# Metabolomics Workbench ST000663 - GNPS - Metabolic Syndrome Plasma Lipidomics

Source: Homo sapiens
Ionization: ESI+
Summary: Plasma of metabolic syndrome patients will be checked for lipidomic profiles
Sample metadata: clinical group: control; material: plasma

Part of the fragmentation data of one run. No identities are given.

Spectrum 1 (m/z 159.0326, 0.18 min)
DOMINANT [>20%]: 98.9700
INTERMEDIATE [5-20%]: 54.9853	56.9639	71.9500	116.9799

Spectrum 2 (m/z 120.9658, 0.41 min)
DOMINANT [>20%]: 61.0672	79.9917	120.9695
INTERMEDIATE [5-20%]: 61.0428
MINOR [<5%]: 59.0534

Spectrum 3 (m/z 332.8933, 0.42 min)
DOMINANT [>20%]: 136.9402	234.9173
INTERMEDIATE [5-20%]: 332.8943

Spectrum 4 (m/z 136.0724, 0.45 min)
DOMINANT [>20%]: 65.0387	92.0542

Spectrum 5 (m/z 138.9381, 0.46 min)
DOMINANT [>20%]: 138.9384
INTERMEDIATE [5-20%]: 78.9873	94.9345

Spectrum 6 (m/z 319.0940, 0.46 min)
DOMINANT [>20%]: 136.9402	138.9382	319.0941
INTERMEDIATE [5-20%]: 94.9303	218.9441	220.9405	236.9162	274.9040
MINOR [<5%]: 176.8762	176.9326	221.0384

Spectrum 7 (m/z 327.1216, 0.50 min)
DOMINANT [>20%]: 152.0613	245.0978	327.1205
INTERMEDIATE [5-20%]: 136.9434	153.0715	160.8992	245.0348	266.8696	267.0287	267.0425	267.0783

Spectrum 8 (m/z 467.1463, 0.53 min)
DOMINANT [>20%]: 337.0149	338.0334	393.0818	394.0989	467.1476
INTERMEDIATE [5-20%]: 136.9402	160.8974	271.0508	363.0475	406.9581	432.3176	450.1360	450.1551	450.3127
MINOR [<5%]: 57.0697	112.8961	202.9715	369.1503	394.0676

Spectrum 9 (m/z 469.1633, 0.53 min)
DOMINANT [>20%]: 469.1658
INTERMEDIATE [5-20%]: 371.0971	396.1000	406.9638	415.3112	452.1602	452.1839
MINOR [<5%]: 112.9014	136.9384	160.9010	370.7696

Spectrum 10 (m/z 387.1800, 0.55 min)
DOMINANT [>20%]: 105.0702	327.0928
INTERMEDIATE [5-20%]: 102.1294	119.0883	133.0638	219.1367	305.0979
MINOR [<5%]: 157.0867	201.1231

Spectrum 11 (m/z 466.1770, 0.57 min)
DOMINANT [>20%]: 337.0312	393.0827	449.1476

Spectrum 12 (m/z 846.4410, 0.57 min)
DOMINANT [>20%]: 415.2121	432.2390
INTERMEDIATE [5-20%]: 119.0862	281.1387	846.4434
MINOR [<5%]: 135.0806

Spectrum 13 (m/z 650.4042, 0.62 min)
DOMINANT [>20%]: 119.0846	219.1726	415.2114	432.2428	453.1568	650.4053
INTERMEDIATE [5-20%]: 135.0794	236.1257	453.1793	454.1606
MINOR [<5%]: 415.2507	437.1979

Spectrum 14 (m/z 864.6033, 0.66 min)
DOMINANT [>20%]: 415.2114	416.2118	417.2154	432.2374	433.2340	453.1689	454.1693
INTERMEDIATE [5-20%]: 119.0849	299.1436	416.2339	434.2483	449.2278	450.1696	450.2271	457.2739
MINOR [<5%]: 120.0898	133.0651	298.1333	397.2040	415.2519	433.2915	448.2266	449.2619	450.2495

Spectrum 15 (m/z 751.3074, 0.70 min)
DOMINANT [>20%]: 437.1926
INTERMEDIATE [5-20%]: 337.1032	453.1665	751.3139

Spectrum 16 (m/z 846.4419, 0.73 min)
DOMINANT [>20%]: 415.2121	432.2389
INTERMEDIATE [5-20%]: 119.0867	281.1396	846.4435
MINOR [<5%]: 135.0813

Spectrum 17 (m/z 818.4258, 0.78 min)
DOMINANT [>20%]: 387.1936	415.2119	432.2371	818.4193
INTERMEDIATE [5-20%]: 119.0858	281.1391	331.1311	404.2185

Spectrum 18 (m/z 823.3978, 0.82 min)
DOMINANT [>20%]: 437.1934
INTERMEDIATE [5-20%]: 409.1768	453.1698	455.1673
MINOR [<5%]: 454.1722

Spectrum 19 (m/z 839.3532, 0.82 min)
DOMINANT [>20%]: 425.1464	453.1669
INTERMEDIATE [5-20%]: 839.3417
MINOR [<5%]: 455.1688

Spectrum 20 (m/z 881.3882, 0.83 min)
DOMINANT [>20%]: 467.1839
INTERMEDIATE [5-20%]: 453.1695	881.3962

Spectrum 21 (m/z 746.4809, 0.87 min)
DOMINANT [>20%]: 191.1794	297.2422	332.2791	415.2119	432.2399
INTERMEDIATE [5-20%]: 119.0880	135.1172	437.2022	746.4839
MINOR [<5%]: 135.0805	209.1888	281.1377	315.2575

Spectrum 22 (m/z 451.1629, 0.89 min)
DOMINANT [>20%]: 331.1313	451.1620
INTERMEDIATE [5-20%]: 175.0159	377.0901	387.1882	395.0885	395.1058	433.1486	433.1644
MINOR [<5%]: 147.0211	165.0324	181.0269	231.0802	241.0643	275.0651	313.1217	339.0481	369.1762	377.1116	387.2157	434.1806

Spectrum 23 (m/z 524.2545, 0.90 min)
DOMINANT [>20%]: 395.1028	451.1655
INTERMEDIATE [5-20%]: 331.1320	377.0926	387.1946	433.1541	507.2292	524.2574

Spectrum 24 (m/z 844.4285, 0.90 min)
DOMINANT [>20%]: 413.1962	415.2110	430.2269	432.2414
INTERMEDIATE [5-20%]: 119.0864	263.1284	279.1237	281.1425	437.1907	460.2756
MINOR [<5%]: 133.0663	429.2288	438.2003	446.2545	474.2682	524.2654

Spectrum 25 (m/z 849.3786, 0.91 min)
DOMINANT [>20%]: 435.1614	437.1942	849.3860
INTERMEDIATE [5-20%]: 416.2128	417.2195	453.1678
MINOR [<5%]: 415.2200

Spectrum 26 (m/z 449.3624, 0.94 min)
DOMINANT [>20%]: 337.0247	393.0881
INTERMEDIATE [5-20%]: 260.9932	431.3539
MINOR [<5%]: 163.0186	175.0124	227.0458	403.3556	413.3419	432.1800	449.3603

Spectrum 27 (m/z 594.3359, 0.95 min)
DOMINANT [>20%]: 594.3319
INTERMEDIATE [5-20%]: 88.1131	538.2711
MINOR [<5%]: 102.1261	395.1087	451.1481	451.1648	521.3234	532.2346	534.3107	541.3773	577.2795

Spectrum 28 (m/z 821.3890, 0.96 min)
DOMINANT [>20%]: 407.1839	437.1911	453.1710
INTERMEDIATE [5-20%]: 407.1270	423.1578	821.3831
MINOR [<5%]: 407.2601	479.2390

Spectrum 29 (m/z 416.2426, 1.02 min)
DOMINANT [>20%]: 119.0857	399.2143
INTERMEDIATE [5-20%]: 120.0893	135.0797	175.0612	235.1474	263.1276	264.1295	265.1336	279.1219
MINOR [<5%]: 133.0641	220.1269	343.1258	399.2551

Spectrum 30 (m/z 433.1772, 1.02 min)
DOMINANT [>20%]: 119.0858	120.0873	416.2142
INTERMEDIATE [5-20%]: 107.0915	133.0661	135.0778	136.0824	281.1362	282.1388	415.2194
MINOR [<5%]: 108.0871	134.0725	240.0704	282.1508	286.0751

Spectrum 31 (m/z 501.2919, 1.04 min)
DOMINANT [>20%]: 396.9451	419.1772	501.2941
INTERMEDIATE [5-20%]: 59.0632	119.0812	119.0928	165.0920	337.2196

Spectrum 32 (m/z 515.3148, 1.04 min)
DOMINANT [>20%]: 515.3141
INTERMEDIATE [5-20%]: 59.0632
MINOR [<5%]: 88.1178	119.0851	120.0914	414.2081	453.1725	455.1831	484.3076	497.2986

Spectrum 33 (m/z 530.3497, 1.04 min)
DOMINANT [>20%]: 88.1137	474.1520	530.3471
INTERMEDIATE [5-20%]: 279.2239	474.1277
MINOR [<5%]: 74.0980

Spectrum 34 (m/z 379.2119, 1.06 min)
DOMINANT [>20%]: 214.9548	256.9674	258.9625
INTERMEDIATE [5-20%]: 149.0276	154.9324	172.9505	196.9415	232.9642	256.9942	258.9413	274.9681	275.0165	276.9731	318.9655
MINOR [<5%]: 260.9555	276.9513	293.0255	379.2062

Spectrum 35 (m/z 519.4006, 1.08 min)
DOMINANT [>20%]: 104.1092	184.0736	185.0799	416.2157	501.3185	502.2211	502.2819
INTERMEDIATE [5-20%]: 86.0976	256.9651	398.9773	415.2077	416.2355	437.2025	439.3934	459.0148	459.2908	519.3979
MINOR [<5%]: 60.0866	105.1154	119.0858	120.0960	136.0842	277.2304	313.0634	339.2175	475.2311	484.3538	501.3972

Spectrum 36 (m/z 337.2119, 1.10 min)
DOMINANT [>20%]: 59.0634	133.0647	187.1115	337.2134
INTERMEDIATE [5-20%]: 142.0807	159.1170	169.1008	216.9429	234.9602	256.9695	279.0966	319.2466
MINOR [<5%]: 119.0964	131.0855

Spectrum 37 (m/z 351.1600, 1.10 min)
DOMINANT [>20%]: 193.0627	231.0770	259.0746	277.0863
INTERMEDIATE [5-20%]: 133.0675	159.0862	203.0809	233.0647	234.0676	245.0004	295.1006	319.2214	333.2053
MINOR [<5%]: 91.0629	133.0296	215.0927

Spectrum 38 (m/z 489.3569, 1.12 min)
DOMINANT [>20%]: 489.3596
INTERMEDIATE [5-20%]: 119.0830	278.1121	337.1514	416.2116	471.3394	472.2668
MINOR [<5%]: 133.0651	135.0806	360.2091	369.1949

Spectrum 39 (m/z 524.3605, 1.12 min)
DOMINANT [>20%]: 339.2809	387.1969	395.0972	451.1527	451.1706	452.7709	507.2459	515.8452	515.8652	524.3616
INTERMEDIATE [5-20%]: 89.0629	121.0651	133.0844	247.2076	331.1367	433.1410	441.2621	489.3674
MINOR [<5%]: 89.0786	119.0863	165.0918	177.1250

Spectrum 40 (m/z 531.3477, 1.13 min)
DOMINANT [>20%]: 282.2498

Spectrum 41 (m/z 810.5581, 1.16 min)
DOMINANT [>20%]: 397.2012	810.5568
INTERMEDIATE [5-20%]: 263.1279	793.5299
MINOR [<5%]: 414.2270

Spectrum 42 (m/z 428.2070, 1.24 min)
DOMINANT [>20%]: 133.0654	411.1805
INTERMEDIATE [5-20%]: 88.0738	88.1157	105.0687
MINOR [<5%]: 263.1280

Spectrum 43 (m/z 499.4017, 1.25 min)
DOMINANT [>20%]: 59.0629	102.1332	103.0854	211.1615	352.9044	439.1501	440.2500
INTERMEDIATE [5-20%]: 60.0503

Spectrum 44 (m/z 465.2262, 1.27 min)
DOMINANT [>20%]: 405.1669	465.2303
INTERMEDIATE [5-20%]: 133.0620	448.1664
MINOR [<5%]: 213.0483	233.1259

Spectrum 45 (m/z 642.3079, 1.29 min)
DOMINANT [>20%]: 582.2828	642.3101
INTERMEDIATE [5-20%]: 104.1085	343.2001	526.2579
MINOR [<5%]: 162.9482	236.9774	399.2263	479.2050	582.2659	625.2863

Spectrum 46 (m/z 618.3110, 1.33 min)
DOMINANT [>20%]: 558.2892	618.3077
INTERMEDIATE [5-20%]: 104.1089	319.1953	499.2193	502.2607
MINOR [<5%]: 86.0971	162.9480	236.9875	337.2062	409.8295	439.1835	443.1838	455.1873	473.2035	487.1638	506.7417	520.3335	556.5054	559.2439

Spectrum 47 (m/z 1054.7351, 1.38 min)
DOMINANT [>20%]: 542.3227	1054.7299
INTERMEDIATE [5-20%]: 483.2560	520.3365	543.3272	558.2877	560.2939
MINOR [<5%]: 483.2354	534.3042	545.3461	559.2963

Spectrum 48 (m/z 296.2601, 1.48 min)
DOMINANT [>20%]: 149.0224	279.1637	296.2577
INTERMEDIATE [5-20%]: 67.0573	166.0056	167.0311	184.0180	194.9171	205.0835	261.1280	278.2444	279.1839	279.2404
MINOR [<5%]: 88.0752	240.0764	279.2340

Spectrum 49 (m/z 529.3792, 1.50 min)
DOMINANT [>20%]: 388.2927	427.1848	529.3762
INTERMEDIATE [5-20%]: 88.1121	121.0728	133.0835	291.2310	409.1708	409.1795	469.1720	511.3928	512.2964
MINOR [<5%]: 85.0998	89.0640	89.1164	127.1594	147.0856	165.0964	177.1114	247.1945	357.2971	403.2399	425.1595

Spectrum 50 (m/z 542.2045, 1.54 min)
DOMINANT [>20%]: 354.0453	486.1394	542.2069
INTERMEDIATE [5-20%]: 161.9997	184.0727	271.2050	336.0417	483.2564	486.1606
MINOR [<5%]: 147.1087	161.9935	187.1163	223.0529

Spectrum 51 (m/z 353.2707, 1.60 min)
DOMINANT [>20%]: 293.1773	311.1865
INTERMEDIATE [5-20%]: 121.0653	353.2698
MINOR [<5%]: 203.1429	227.1263
